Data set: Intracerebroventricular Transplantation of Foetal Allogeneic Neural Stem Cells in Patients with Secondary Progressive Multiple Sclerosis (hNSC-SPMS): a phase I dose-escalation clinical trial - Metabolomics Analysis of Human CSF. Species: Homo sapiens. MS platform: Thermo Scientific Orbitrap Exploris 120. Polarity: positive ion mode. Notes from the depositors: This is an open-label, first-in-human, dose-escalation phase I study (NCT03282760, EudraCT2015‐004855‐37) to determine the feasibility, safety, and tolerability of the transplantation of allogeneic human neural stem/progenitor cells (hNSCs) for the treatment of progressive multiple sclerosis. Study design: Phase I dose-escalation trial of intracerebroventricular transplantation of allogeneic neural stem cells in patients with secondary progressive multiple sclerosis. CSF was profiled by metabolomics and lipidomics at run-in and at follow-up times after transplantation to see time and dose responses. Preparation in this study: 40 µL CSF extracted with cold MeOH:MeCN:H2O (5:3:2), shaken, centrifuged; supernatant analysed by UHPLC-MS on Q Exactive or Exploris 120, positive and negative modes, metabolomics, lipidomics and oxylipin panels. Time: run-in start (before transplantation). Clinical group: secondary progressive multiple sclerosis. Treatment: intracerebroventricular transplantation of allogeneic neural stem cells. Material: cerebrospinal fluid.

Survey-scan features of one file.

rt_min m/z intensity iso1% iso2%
3.99 836.1692 8.4e4 - -
3.99 834.7927 8.5e4 - -
3.99 786.7468 7.8e4 - -
3.99 596.1560 5.9e4 - -
3.99 884.6439 5.7e4 - -
3.99 101.0116 5.4e4 - -
3.99 119.5155 4.9e4 - -
4.00 835.9167 1.9e5 - -
4.00 786.0420 8.6e4 - -
4.00 127.9723 5.8e4 - -
4.00 271.9165 5.7e4 - -
4.00 891.5804 1.5e5 - -
4.01 955.1205 1.8e5 - -
4.01 411.0938 9.4e4 - -
4.01 114.5166 8.1e4 - -
4.01 891.3792 7.9e4 - -
4.01 82.0223 5.7e4 - -
4.01 953.7603 5.4e4 - -
4.01 102.5529 5.2e4 - -
4.02 145.0353 3.0e5 - -
4.02 83.0388 5.4e4 - -
4.02 577.1268 5.0e4 - -
4.02 74.0601 4.9e4 - -
4.04 703.2146 6.0e4 - -
4.04 102.0096 1.2e5 - -
4.05 189.9798 6.3e4 - -
4.06 103.0087 6.5e4 - -
4.06 147.9705 6.1e4 - -
4.07 119.0295 6.6e4 - -
4.07 835.7944 5.7e4 - -
4.07 81.0448 9.6e4 - -
4.07 201.9835 5.2e4 - -
4.08 117.0245 4.9e4 - -
4.09 577.1032 5.0e4 - -
4.10 101.0118 5.5e4 - -
4.11 173.9886 7.9e4 - -
4.12 200.9910 5.1e4 - -
4.14 227.9828 9.3e4 - -
4.15 217.9984 5.1e4 - -
4.22 112.5197 1.0e5 - -
4.25 112.5198 9.4e4 - -
4.29 116.9621 5.0e4 - -
4.32 183.9883 4.9e4 - -
4.33 112.5197 9.6e4 - -
4.34 157.9885 8.8e4 - -
4.35 112.5198 7.4e4 - -
4.47 112.5197 5.4e4 - -
4.48 90.0085 1.6e5 - -
4.57 90.0085 1.4e5 - -
4.62 110.5218 7.8e4 - -
4.65 90.0084 1.2e5 - -
4.67 110.5219 7.9e4 - -
4.72 99.0139 2.0e5 - -
4.73 110.5219 7.9e4 - -
4.73 90.0084 8.2e4 - -
4.76 99.0138 1.8e5 - -
4.76 90.0084 1.0e5 - -
4.77 110.5218 7.3e4 - -
4.79 99.0138 1.7e5 - -
4.79 90.0084 8.2e4 - -
4.83 110.5219 6.2e4 - -
4.86 99.0138 1.6e5 - -
4.90 173.0808 5.4e4 - -
4.91 90.0085 8.9e4 - -
4.93 99.0139 1.7e5 - -
4.95 110.5219 7.8e4 - -
4.97 90.0084 8.6e4 - -
